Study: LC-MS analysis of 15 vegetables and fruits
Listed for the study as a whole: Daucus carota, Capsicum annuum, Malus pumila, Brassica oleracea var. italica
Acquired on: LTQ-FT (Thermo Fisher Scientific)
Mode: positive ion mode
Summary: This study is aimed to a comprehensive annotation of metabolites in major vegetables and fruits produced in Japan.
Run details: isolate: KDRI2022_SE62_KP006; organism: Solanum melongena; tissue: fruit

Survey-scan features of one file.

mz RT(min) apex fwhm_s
1117.539 50.25 2.2e7 18
739.426 50.25 9.7e5 28
1118.041 50.25 9.2e5 15
885.485 50.25 5.6e5 25
971.485 50.25 5.2e5 25
577.374 50.25 4.2e5 25
1134.566 50.30 2.0e5 18
1126.059 50.30 1.6e5 18
1152.581 50.35 2.1e5 35
533.165 50.55 5.6e5 20
612.364 50.74 3.2e5 29
610.348 50.92 2.2e5 20
633.242 50.97 1.5e5 18
401.175 51.02 2.2e5 25
603.268 51.06 4.6e5 20
189.112 51.06 3.5e5 25
431.135 51.06 1.7e5 25
1045.556 51.11 6.7e5 21
677.281 51.16 7.8e5 18
659.271 51.16 3.4e5 18
992.414 51.16 1.5e5 15
412.269 51.46 2.4e5 17
634.300 52.04 7.5e5 24
782.457 52.04 3.6e5 29
610.348 52.04 2.8e5 29
372.274 52.04 2.0e5 29
780.441 52.24 1.9e5 46
1131.559 52.64 2.4e5 37
634.300 52.89 1.7e5 21
612.364 52.97 1.5e5 19
414.284 53.40 3.4e5 22
784.472 53.59 3.6e5 29
782.458 53.69 3.1e5 33
491.190 54.26 1.6e5 38
284.128 55.04 2.0e5 19
883.467 55.42 3.2e5 23
610.348 55.42 1.5e5 118
572.291 55.66 1.7e5 32
314.138 55.96 3.9e5 22
627.270 55.96 2.1e5 22
525.268 56.83 1.8e5 22
493.206 56.95 4.1e5 26
600.294 57.02 4.4e5 21
265.143 57.09 2.7e5 21
969.469 57.70 9.0e5 18
645.290 57.75 3.6e5 32
663.300 57.81 5.5e5 32
334.295 58.04 2.3e5 17
663.300 58.94 5.7e5 23
346.258 59.13 7.7e5 24
311.221 59.13 3.7e5 24
657.457 59.13 3.5e5 15
293.211 59.13 3.4e5 24
679.438 59.13 2.0e5 19
602.310 59.33 4.1e5 20
784.472 59.42 1.5e5 41
657.457 59.62 2.0e5 19
679.438 59.62 1.9e5 19
647.305 59.92 3.4e5 33
682.343 59.97 1.6e5 36
665.316 60.04 6.0e5 36
398.290 60.15 2.4e5 20
465.211 60.47 4.0e5 20
500.249 60.47 2.4e5 20
483.222 60.47 2.3e5 20
665.316 60.87 6.4e5 32
372.274 61.05 1.6e5 28
862.457 61.36 2.1e5 17
348.274 61.78 7.5e5 43
661.488 61.78 5.3e5 41
313.237 61.78 4.5e5 43
302.175 61.91 2.6e5 29
295.226 62.04 4.0e5 43
683.470 62.04 2.5e5 47
715.406 62.04 2.0e5 42
353.229 62.04 1.7e5 43
663.300 62.89 4.4e5 24
311.221 63.18 2.2e5 25
948.457 64.10 5.1e5 21
625.254 64.19 1.9e5 22
325.200 64.60 1.7e5 25
316.284 64.81 2.9e6 16
665.316 65.35 4.3e5 30
491.190 65.64 2.9e5 79
309.206 65.71 7.4e5 26
327.216 65.71 2.2e5 26
313.237 66.61 2.8e5 21
661.488 66.61 2.7e5 15
353.229 66.61 1.9e5 21
348.274 66.61 1.8e5 21
715.406 66.61 1.5e5 21
293.211 66.90 2.7e5 45
275.200 66.90 1.6e5 45
318.300 66.97 1.2e6 17
663.300 67.37 5.2e5 61
491.190 67.52 3.3e5 92
663.300 68.86 7.6e5 55
680.327 68.96 1.5e5 52
311.221 69.15 1.6e6 28
329.232 69.15 4.6e5 25
324.217 69.15 1.8e5 22
493.206 69.28 5.1e5 86
309.206 69.98 2.0e5 25
665.316 70.36 6.9e5 53
748.498 70.52 4.9e5 16
291.195 70.94 2.1e5 34
583.254 71.13 1.6e5 22
493.206 71.44 4.2e5 113
677.373 71.87 9.4e5 23
694.400 71.87 7.1e5 23
659.364 71.87 4.4e5 20
353.268 71.87 4.4e5 20
497.310 71.87 2.6e5 20
515.321 71.87 1.7e5 17
647.305 72.09 4.1e5 25
485.287 72.24 3.0e5 96
665.316 72.34 1.2e6 45
682.342 72.34 1.9e5 45
293.211 72.59 2.2e5 45
387.180 72.62 9.7e5 26
404.206 72.62 7.3e5 29
811.308 72.62 2.9e5 21
425.136 72.62 2.1e5 29
418.222 72.62 1.6e5 33
313.237 72.62 1.6e5 30
790.379 72.66 7.5e5 21
249.206 72.66 2.5e5 38
694.399 73.23 5.6e5 18
677.372 73.23 5.5e5 20
353.268 73.23 3.1e5 20
515.319 73.27 2.1e5 18
699.355 73.27 1.9e5 25
715.328 73.27 1.6e5 23
929.451 73.32 4.2e5 14
253.085 73.43 2.4e7 26
505.163 73.43 2.5e6 22
673.220 73.43 2.1e5 32
677.016 73.43 1.8e5 28
899.380 73.47 2.0e5 24
675.748 73.47 1.8e5 26
612.644 73.47 1.6e5 32
614.736 73.51 1.7e5 24
647.304 73.55 2.5e5 36
277.179 73.79 1.5e5 26
476.276 73.86 2.5e6 24
311.221 74.40 4.3e5 28
293.211 74.40 2.1e5 28
307.190 74.47 1.8e5 24
476.276 75.11 8.2e5 22
649.321 75.16 6.2e5 27
666.348 75.16 1.6e5 22
311.221 75.45 2.3e5 24
293.211 75.45 2.0e5 24
328.248 75.45 1.6e5 24
295.226 75.74 3.6e5 34
327.216 75.74 2.0e5 26
330.263 75.81 3.6e5 34
679.389 76.10 7.8e5 22
696.416 76.10 5.7e5 24
661.378 76.10 3.3e5 22
355.284 76.10 3.2e5 22
499.326 76.10 1.8e5 22
518.323 76.39 5.3e6 30
1035.640 76.39 3.1e5 21
869.488 76.90 1.5e5 23
330.263 77.49 2.3e5 29
696.416 77.60 3.5e5 24
679.389 77.60 2.7e5 24
518.323 77.82 1.4e6 30
313.237 77.89 7.8e5 28
295.226 77.89 4.3e5 28
478.292 78.58 1.2e7 24
955.578 78.58 1.4e6 20
337.273 78.58 5.6e5 24
309.206 79.01 2.5e5 31
293.211 79.15 3.6e5 25
330.263 79.15 3.4e5 31
311.221 79.15 3.0e5 25
295.226 79.23 4.2e5 36
645.290 79.81 1.6e5 50
478.292 79.93 5.1e6 25
955.581 79.93 3.2e5 15
955.487 80.24 2.2e5 16
485.287 80.76 4.7e5 100
532.348 80.82 4.7e5 22
353.268 80.82 3.6e5 22
497.310 80.82 2.7e5 22
325.237 80.82 1.8e5 30
370.258 80.94 3.4e5 25
311.221 80.94 2.0e5 28
672.416 81.11 9.5e5 27
655.389 81.11 7.8e5 24
331.284 81.11 3.1e5 24
493.337 81.11 2.7e5 24
677.371 81.16 2.1e5 30
693.345 81.16 1.8e5 30
353.269 82.02 2.3e5 27
347.198 82.02 2.3e5 14
293.211 82.02 1.5e5 27
520.339 82.10 1.9e7 32
1039.674 82.18 3.0e6 27
454.293 82.32 2.9e5 27
311.221 82.69 3.5e5 36
482.324 82.99 1.9e5 35
293.211 83.19 2.8e5 53
313.237 83.35 9.7e5 27
295.226 83.35 4.1e5 31
679.385 83.35 1.7e5 23
647.305 83.43 1.8e5 62
553.424 83.65 2.0e6 17
277.216 83.65 1.2e6 27
558.295 83.72 1.7e5 22
542.321 83.72 1.7e5 18
520.339 83.79 6.7e6 36
1039.673 83.79 6.1e5 25
973.626 83.93 4.0e5 30
454.292 84.10 9.7e6 28
907.577 84.10 1.4e6 21
764.507 84.28 2.4e5 24
311.221 84.35 1.4e6 25
293.211 84.35 7.2e5 29
352.248 84.35 2.9e5 25
595.287 84.57 6.0e5 44
522.282 84.72 3.0e5 41
313.237 84.80 2.2e5 27
534.363 85.94 3.8e5 26
355.284 85.94 2.7e5 26
499.326 85.94 2.3e5 26
311.221 86.47 3.4e5 27
328.248 86.47 1.7e5 27
293.211 87.05 1.7e6 24
275.200 87.10 4.3e5 24
534.363 87.22 3.4e5 28
355.284 87.22 1.8e5 21
498.343 87.62 2.0e5 24
481.316 87.62 1.8e5 19
496.339 87.95 4.0e5 42
557.456 88.10 5.8e6 24
279.232 88.10 2.4e6 29
835.680 88.10 1.0e6 20
853.690 88.10 4.1e5 20
575.466 88.10 3.4e5 24
539.446 88.10 1.6e5 24
277.216 88.35 1.9e5 42
295.226 88.58 4.2e5 42
311.221 88.66 3.6e5 30
607.499 88.66 2.4e5 18
293.211 88.66 2.1e5 30
328.248 88.66 1.6e5 30
468.308 90.06 3.3e5 30
415.269 90.06 2.2e5 25
295.226 90.47 9.1e5 31
277.216 90.47 4.5e5 26
496.339 90.67 1.1e7 60
991.671 90.67 2.3e6 40
808.624 90.67 1.7e5 70
683.421 90.92 3.7e5 25
359.315 90.92 2.3e5 25
521.368 90.92 1.5e5 25
700.448 90.97 4.2e5 29
483.331 90.97 3.0e5 22
978.664 90.97 1.9e5 22
500.358 90.97 1.6e5 26
295.226 91.29 4.1e6 27
277.216 91.29 1.7e6 27
522.355 91.47 4.6e5 46
510.363 91.75 2.1e5 28
483.331 91.94 2.3e5 20
500.358 92.00 3.3e5 20
353.268 92.51 3.5e5 24
335.258 92.51 1.5e5 24
482.347 94.06 2.1e5 26
349.274 95.28 3.0e5 41
640.478 96.53 1.6e5 32
484.364 97.24 5.0e5 26
467.337 97.24 3.2e5 31
498.379 97.24 2.8e5 31
505.292 97.24 1.8e5 26
820.600 97.36 1.9e5 26
403.233 97.74 3.4e5 27
776.574 97.74 2.6e5 27
327.271 97.83 2.0e5 443
732.547 98.12 3.8e5 26
484.364 98.26 3.5e5 30
498.379 98.26 2.1e5 30
295.227 98.26 1.5e5 30
688.521 98.48 5.3e5 25
644.495 98.83 6.1e5 30
665.424 98.83 1.5e5 34
600.468 99.25 5.3e5 27
640.479 99.32 2.6e5 32
482.324 99.48 1.1e6 101
556.442 99.56 3.9e5 28
512.417 99.95 2.7e5 28
495.389 99.95 1.5e5 28
649.559 100.03 1.8e5 23
640.478 100.19 3.0e5 21
468.390 100.26 2.9e5 21
610.185 100.39 3.2e5 211
666.604 100.45 6.6e5 17
794.610 100.45 4.3e5 19
885.793 100.45 4.3e5 14
643.588 100.45 3.9e5 17
937.865 100.45 3.3e5 14
639.556 100.45 1.8e5 21
642.494 100.51 1.7e5 14
620.453 100.57 2.6e5 52
538.395 100.81 2.9e5 15
624.484 101.02 4.0e5 18
589.447 101.02 2.9e5 18
571.435 101.02 1.8e5 13
309.242 101.09 2.4e5 18
603.426 101.09 1.7e5 31
878.643 101.09 1.6e5 18
638.460 101.16 1.8e5 105
834.615 101.21 2.4e5 16
790.591 101.42 4.2e5 16
746.563 101.60 5.0e5 18
702.537 101.78 7.6e5 18
723.465 101.78 1.6e5 18
641.484 101.90 1.9e5 18
658.511 101.96 8.7e5 18
679.440 101.96 2.3e5 18
672.526 101.96 1.6e5 18
614.484 102.08 7.4e5 17
622.469 102.08 5.0e5 68
605.442 102.08 2.5e5 31
635.415 102.14 1.9e5 17
628.500 102.14 1.9e5 17
597.458 102.14 1.5e5 17
570.458 102.24 5.9e5 17
553.431 102.24 1.5e5 17
584.474 102.30 1.9e5 17
636.486 102.37 2.1e5 47
526.432 102.42 4.5e5 16
540.447 102.42 1.9e5 16
482.407 102.56 2.5e5 15
607.255 102.56 1.7e5 20
496.422 102.62 2.2e5 15
666.604 102.69 8.2e5 29
643.588 102.69 3.7e5 68
587.431 102.69 1.8e5 17
887.808 102.74 9.3e5 14
937.864 102.74 7.7e5 16
653.573 102.74 3.2e5 29
452.396 102.74 1.9e5 14
1250.151 102.74 1.7e5 20
484.366 102.74 1.6e5 12
620.453 102.80 1.5e5 61
636.485 103.68 2.4e5 23
622.468 103.68 1.8e5 27
638.501 103.79 3.3e5 30
624.484 103.79 2.9e5 26
604.458 104.61 2.0e5 17
620.491 104.61 1.7e5 28
850.253 104.74 1.1e6 28
864.269 104.74 9.9e5 28
